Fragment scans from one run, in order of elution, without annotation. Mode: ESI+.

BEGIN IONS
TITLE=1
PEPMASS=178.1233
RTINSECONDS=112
98.979 68
116.929 62
119.049 130
120.052 60
130.950 64
140.953 72
147.030 94
150.982 106
155.031 68
158.014 88
158.965 130
159.140 68
160.962 58
178.124 999
END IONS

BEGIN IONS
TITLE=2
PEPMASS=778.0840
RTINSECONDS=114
205.976 138
236.966 203
252.964 178
317.827 127
354.988 131
367.142 156
386.967 185
409.952 138
431.796 156
560.859 127
562.965 243
579.992 174
693.994 999
736.043 726
END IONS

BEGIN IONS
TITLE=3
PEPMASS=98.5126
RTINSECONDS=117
77.999 217
80.947 203
82.997 165
87.004 999
94.028 207
96.010 754
END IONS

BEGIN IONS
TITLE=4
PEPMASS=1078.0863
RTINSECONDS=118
140.070 72
157.086 999
161.021 90
228.134 90
277.222 105
308.921 107
350.421 114
438.902 74
518.808 65
564.068 78
577.039 72
621.612 69
796.711 67
842.903 84
END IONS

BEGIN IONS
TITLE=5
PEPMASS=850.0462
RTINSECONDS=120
157.089 34
175.990 68
230.921 32
276.972 33
296.976 37
317.940 36
334.974 34
655.961 37
685.967 53
796.004 38
808.000 999
808.114 42
808.997 196
850.041 211
END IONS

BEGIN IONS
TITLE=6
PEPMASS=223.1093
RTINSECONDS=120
86.952 115
103.064 189
113.963 269
120.049 106
120.081 999
134.010 155
136.931 109
141.960 143
149.025 232
159.977 100
166.089 558
177.083 143
211.945 155
223.110 206
END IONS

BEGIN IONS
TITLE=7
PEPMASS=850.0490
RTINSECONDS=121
188.918 33
299.924 39
359.949 82
391.935 58
451.956 47
675.973 67
676.980 37
677.977 46
807.914 69
807.998 999
809.000 202
809.996 76
810.042 37
850.048 120
END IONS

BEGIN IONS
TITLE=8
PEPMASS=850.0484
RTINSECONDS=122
226.917 46
236.957 59
245.936 114
282.962 49
299.935 56
328.025 49
447.138 49
469.114 47
543.963 51
583.967 74
675.976 70
808.001 999
808.997 241
850.053 146
END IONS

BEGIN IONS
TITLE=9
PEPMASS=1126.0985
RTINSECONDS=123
144.081 51
146.061 175
159.091 35
188.073 720
189.075 81
203.048 30
205.098 999
206.100 185
207.104 26
229.924 33
789.991 45
922.013 306
923.016 130
943.992 23
END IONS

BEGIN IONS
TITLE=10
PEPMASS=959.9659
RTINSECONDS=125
83.022 110
201.911 140
343.897 113
357.920 113
433.934 140
453.858 128
492.878 110
516.229 110
593.946 122
735.306 116
789.974 116
921.999 309
957.998 999
959.960 159
END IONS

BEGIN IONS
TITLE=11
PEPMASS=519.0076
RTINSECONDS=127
140.071 169
240.100 164
240.942 169
249.013 216
282.956 239
355.955 249
382.928 192
424.490 225
453.433 174
483.198 183
498.494 356
499.004 188
507.502 999
516.498 286
END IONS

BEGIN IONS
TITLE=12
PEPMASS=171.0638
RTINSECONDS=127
81.068 126
83.049 208
83.930 137
84.960 133
95.048 90
97.065 248
100.956 216
109.929 83
131.932 115
142.948 122
149.940 291
171.064 999
END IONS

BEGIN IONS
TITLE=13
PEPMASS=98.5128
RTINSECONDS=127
78.001 163
78.062 54
79.000 150
87.005 999
96.011 546
97.010 118
END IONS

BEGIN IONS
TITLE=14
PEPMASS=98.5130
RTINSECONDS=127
77.001 131
78.000 293
80.991 88
87.005 999
88.005 86
88.022 50
94.027 61
95.012 83
96.010 313
END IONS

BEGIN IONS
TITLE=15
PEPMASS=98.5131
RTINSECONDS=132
80.975 66
85.023 328
86.006 52
87.004 999
88.007 118
88.023 132
94.030 344
95.011 283
96.009 955
END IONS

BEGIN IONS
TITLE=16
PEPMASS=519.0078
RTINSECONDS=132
187.900 180
262.900 180
272.085 171
317.085 225
332.931 252
365.802 189
366.880 185
414.978 194
451.492 194
453.112 175
460.506 189
498.492 576
507.499 999
507.999 333
END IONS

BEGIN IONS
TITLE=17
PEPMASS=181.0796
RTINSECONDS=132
83.087 111
93.072 128
97.970 508
113.965 619
123.041 463
124.049 383
137.099 136
140.007 136
141.961 286
157.976 155
159.970 380
163.122 119
173.068 189
181.078 999
END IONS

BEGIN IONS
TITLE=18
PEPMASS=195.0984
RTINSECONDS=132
98.988 225
133.103 256
134.049 207
134.963 262
135.048 822
138.068 329
139.073 231
145.003 323
155.066 231
164.952 225
172.931 213
173.012 268
178.964 213
195.096 999
END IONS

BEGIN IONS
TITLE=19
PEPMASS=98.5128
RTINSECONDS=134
78.000 135
79.986 88
82.996 110
85.023 158
86.008 98
87.005 999
88.023 139
94.029 158
96.008 66
97.012 113
END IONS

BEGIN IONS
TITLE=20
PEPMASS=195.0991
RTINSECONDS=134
84.959 83
113.965 207
135.044 520
138.069 242
140.000 171
154.997 219
157.167 71
167.127 313
173.990 225
174.107 248
179.114 290
195.095 999
END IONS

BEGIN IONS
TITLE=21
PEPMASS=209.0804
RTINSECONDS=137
77.005 109
121.064 81
125.001 88
125.987 169
143.996 81
144.958 113
150.863 244
157.970 106
161.998 106
167.023 124
167.072 124
180.017 102
186.015 106
209.082 999
END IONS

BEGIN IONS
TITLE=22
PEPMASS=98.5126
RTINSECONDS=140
77.999 80
79.021 114
82.995 71
85.027 96
87.005 999
END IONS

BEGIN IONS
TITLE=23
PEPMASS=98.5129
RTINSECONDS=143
77.999 207
81.071 80
82.997 71
86.007 125
87.006 414
88.024 143
90.949 89
96.009 999
END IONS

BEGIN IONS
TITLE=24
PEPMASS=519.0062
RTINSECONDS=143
95.010 252
169.108 247
263.019 213
292.983 173
329.978 213
355.099 178
391.924 178
433.492 228
451.487 297
484.080 252
498.490 485
507.494 999
509.982 193
516.494 237
END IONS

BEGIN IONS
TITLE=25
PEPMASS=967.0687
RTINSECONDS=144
82.944 141
319.951 154
461.001 114
545.949 141
569.953 134
666.193 134
677.965 198
680.251 124
768.022 158
815.407 124
837.775 181
903.324 158
922.015 999
923.025 355
END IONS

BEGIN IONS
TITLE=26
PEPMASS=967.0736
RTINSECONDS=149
135.093 157
265.952 143
419.991 189
453.940 193
463.533 175
466.425 161
473.051 147
477.836 180
580.489 157
582.424 157
844.394 203
902.892 175
922.003 999
923.025 341
END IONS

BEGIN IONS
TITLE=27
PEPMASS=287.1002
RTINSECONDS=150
84.962 193
85.103 172
120.078 277
169.061 139
191.012 122
195.111 176
197.018 122
202.986 172
209.045 273
211.828 164
218.065 139
224.913 201
271.234 122
287.103 999
END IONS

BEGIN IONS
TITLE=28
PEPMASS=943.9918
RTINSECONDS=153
126.054 114
141.053 74
208.940 96
210.970 87
234.960 94
275.106 79
384.156 79
642.999 79
666.922 118
707.813 92
793.812 96
864.927 83
942.469 83
943.989 999
END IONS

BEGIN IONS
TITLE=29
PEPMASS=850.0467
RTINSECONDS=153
174.001 52
175.986 44
228.914 72
229.920 39
243.943 34
263.945 39
299.930 51
319.927 36
431.946 38
535.950 32
675.973 118
807.999 999
809.015 113
850.052 52
END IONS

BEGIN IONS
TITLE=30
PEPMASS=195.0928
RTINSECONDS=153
89.058 500
89.962 428
110.094 671
116.993 485
122.095 514
134.961 443
135.044 956
137.053 400
144.824 514
151.040 485
157.019 485
159.020 999
170.939 485
177.017 571
END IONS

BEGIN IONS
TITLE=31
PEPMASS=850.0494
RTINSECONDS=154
227.925 103
236.963 37
245.937 58
248.913 39
371.960 37
382.989 37
449.965 49
543.969 39
655.960 49
675.993 62
694.005 36
696.006 41
807.999 999
808.992 73
END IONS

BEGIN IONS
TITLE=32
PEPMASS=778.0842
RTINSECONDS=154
183.060 171
215.968 162
236.960 162
255.960 176
317.939 162
346.932 180
421.889 217
426.825 231
449.963 199
520.047 166
561.981 171
608.813 176
693.991 999
695.981 264
END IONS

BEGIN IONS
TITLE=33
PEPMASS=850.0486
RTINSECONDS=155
185.953 47
227.921 74
245.938 85
295.934 57
429.949 59
431.950 66
563.978 39
675.772 42
675.978 67
694.005 46
807.998 999
808.999 245
809.997 63
850.036 124
END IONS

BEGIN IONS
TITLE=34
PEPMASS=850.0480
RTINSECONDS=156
175.988 55
227.931 27
236.961 35
319.946 30
359.949 32
431.962 31
523.939 27
543.953 37
655.966 30
675.983 39
807.922 49
808.005 999
809.003 158
850.052 186
END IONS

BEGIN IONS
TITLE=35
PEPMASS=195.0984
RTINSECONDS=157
82.932 481
118.021 999
126.107 250
128.971 589
134.031 856
135.044 803
138.069 642
152.947 624
172.977 374
173.037 571
END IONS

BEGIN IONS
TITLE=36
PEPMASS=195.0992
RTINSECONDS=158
113.966 115
117.002 120
135.047 261
137.069 120
138.065 129
145.026 100
157.031 112
170.942 179
170.985 100
172.991 132
174.988 188
176.087 97
176.892 126
195.098 999
END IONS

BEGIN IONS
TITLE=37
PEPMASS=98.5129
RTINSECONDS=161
78.001 145
85.024 111
87.005 999
88.024 421
93.019 141
96.010 98
END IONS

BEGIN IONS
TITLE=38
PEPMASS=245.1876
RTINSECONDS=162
86.097 999
128.986 72
144.100 106
145.927 75
151.077 64
156.163 66
164.967 64
168.119 89
169.009 115
179.987 75
199.178 85
205.016 72
220.010 77
245.184 258
END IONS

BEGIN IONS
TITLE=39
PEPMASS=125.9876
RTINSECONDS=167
79.020 94
84.961 999
92.020 91
99.004 64
100.989 32
107.086 78
108.914 80
116.983 43
END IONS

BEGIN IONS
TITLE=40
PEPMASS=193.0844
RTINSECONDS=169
80.985 369
84.961 393
99.004 999
107.048 714
115.960 452
122.024 512
133.101 464
134.967 690
135.046 999
151.112 357
161.011 440
170.970 428
173.971 297
181.959 416
END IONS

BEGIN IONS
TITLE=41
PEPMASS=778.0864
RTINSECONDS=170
98.998 167
225.928 194
226.850 134
228.959 144
245.934 137
297.932 244
318.925 170
450.884 170
452.524 147
561.906 164
693.994 999
694.998 197
736.032 281
770.937 164
END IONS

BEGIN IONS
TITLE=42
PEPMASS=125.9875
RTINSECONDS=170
79.017 77
84.012 105
84.882 71
84.960 999
104.025 79
END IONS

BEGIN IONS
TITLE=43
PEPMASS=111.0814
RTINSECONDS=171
77.987 101
78.999 116
79.020 182
81.939 101
87.005 900
88.005 204
88.022 451
89.002 197
94.028 225
96.009 999
97.010 376
97.031 98
105.015 222
111.081 265
END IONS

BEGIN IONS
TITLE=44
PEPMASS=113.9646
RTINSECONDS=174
90.946 57
113.964 999
END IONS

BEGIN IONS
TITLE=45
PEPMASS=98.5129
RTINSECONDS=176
76.019 113
77.999 226
82.998 143
85.024 156
87.004 796
88.008 286
88.025 326
95.021 190
96.010 999
END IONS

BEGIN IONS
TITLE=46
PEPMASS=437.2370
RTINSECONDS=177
111.048 95
173.987 75
198.017 68
212.997 68
244.946 75
264.925 88
272.095 59
277.093 63
329.196 70
357.196 79
370.209 102
379.938 81
397.195 131
437.241 999
END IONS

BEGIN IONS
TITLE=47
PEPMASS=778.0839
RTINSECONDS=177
210.924 180
246.921 125
315.942 134
337.957 102
432.672 107
444.920 142
487.476 116
562.949 102
645.948 119
650.699 116
693.995 999
694.991 174
736.033 253
778.082 139
END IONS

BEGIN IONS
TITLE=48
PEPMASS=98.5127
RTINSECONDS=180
76.019 86
77.999 225
79.000 134
86.006 136
87.006 999
96.010 874
96.053 36
END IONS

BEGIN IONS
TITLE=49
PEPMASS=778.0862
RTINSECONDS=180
238.930 209
355.342 133
408.800 182
457.163 156
484.223 190
497.158 137
569.320 148
578.832 148
675.944 140
689.436 140
693.993 999
694.961 137
733.068 163
736.035 289
END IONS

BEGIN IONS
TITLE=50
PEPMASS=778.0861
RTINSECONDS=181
83.002 129
197.075 122
217.075 132
253.121 142
286.121 139
380.079 115
409.950 139
431.981 125
516.003 115
636.817 129
693.998 999
711.668 122
736.039 528
778.095 156
END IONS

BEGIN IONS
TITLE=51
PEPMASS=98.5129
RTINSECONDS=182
78.000 58
79.019 140
85.021 126
87.006 999
88.005 93
88.025 120
94.029 114
95.018 88
96.010 374
END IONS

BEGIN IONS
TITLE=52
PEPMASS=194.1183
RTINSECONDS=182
83.022 172
85.032 163
131.003 167
135.044 202
138.068 141
141.974 172
146.997 141
152.994 136
153.018 172
156.007 136
158.969 180
169.956 154
178.975 163
194.121 999
END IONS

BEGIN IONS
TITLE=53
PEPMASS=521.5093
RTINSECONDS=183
95.010 201
123.085 144
321.022 159
328.209 189
352.855 163
398.888 163
442.478 303
455.937 151
498.491 583
498.992 310
501.085 155
507.500 999
507.998 352
508.498 227
END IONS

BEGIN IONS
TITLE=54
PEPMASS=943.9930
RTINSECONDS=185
266.846 93
327.874 93
346.248 90
376.979 120
395.486 125
447.934 120
450.904 98
456.102 98
494.885 103
539.967 90
587.372 103
685.904 100
699.438 98
943.989 999
END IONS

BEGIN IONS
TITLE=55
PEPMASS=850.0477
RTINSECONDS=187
175.986 51
227.926 65
228.910 65
245.939 78
248.918 52
255.859 46
456.951 71
523.968 38
543.960 51
675.975 65
808.002 999
809.006 132
810.026 49
850.043 127
END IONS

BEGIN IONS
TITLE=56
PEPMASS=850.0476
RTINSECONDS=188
175.987 63
208.919 40
212.914 56
227.926 119
243.961 49
245.943 53
319.931 50
337.934 52
431.951 51
449.403 40
676.002 74
808.000 999
809.007 171
850.049 59
END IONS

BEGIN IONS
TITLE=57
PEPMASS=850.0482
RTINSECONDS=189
177.981 34
245.936 80
329.985 46
338.929 35
431.969 30
451.954 62
640.851 36
655.974 32
674.189 29
807.847 46
808.000 999
809.012 183
810.006 55
850.042 147
END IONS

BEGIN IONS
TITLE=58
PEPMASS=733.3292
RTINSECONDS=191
159.096 380
187.070 961
203.067 571
242.080 885
243.959 466
331.209 361
543.154 361
576.270 409
577.832 438
601.711 361
623.034 409
645.333 438
646.322 428
733.336 999
END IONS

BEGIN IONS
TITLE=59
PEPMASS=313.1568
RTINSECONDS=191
120.080 999
121.083 232
166.093 94
212.983 101
232.865 77
238.168 116
243.033 109
253.011 83
253.081 98
266.783 92
267.011 116
267.995 85
297.243 85
313.154 323
END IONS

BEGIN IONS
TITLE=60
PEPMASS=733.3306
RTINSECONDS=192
120.081 115
259.178 121
331.096 115
373.182 118
413.221 136
445.257 199
522.979 173
545.906 130
562.505 144
576.818 133
612.888 115
617.363 133
622.238 136
733.334 999
END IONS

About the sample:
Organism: Homo sapiens
Acquired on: maXis 4G
Study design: Blood plasma from a twin cohort with healthy individuals and patients with liver cirrhosis (NAFLD), plus mouse samples from germ-free and specific-pathogen-free animals, profiled by untargeted LC-MS metabolomics. The design supports comparing cirrhosis with healthy plasma.
Preparation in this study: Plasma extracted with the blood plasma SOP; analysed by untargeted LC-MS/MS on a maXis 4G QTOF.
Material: blood plasma
Clinical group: healthy
Title: Nobel twin study blood plasma
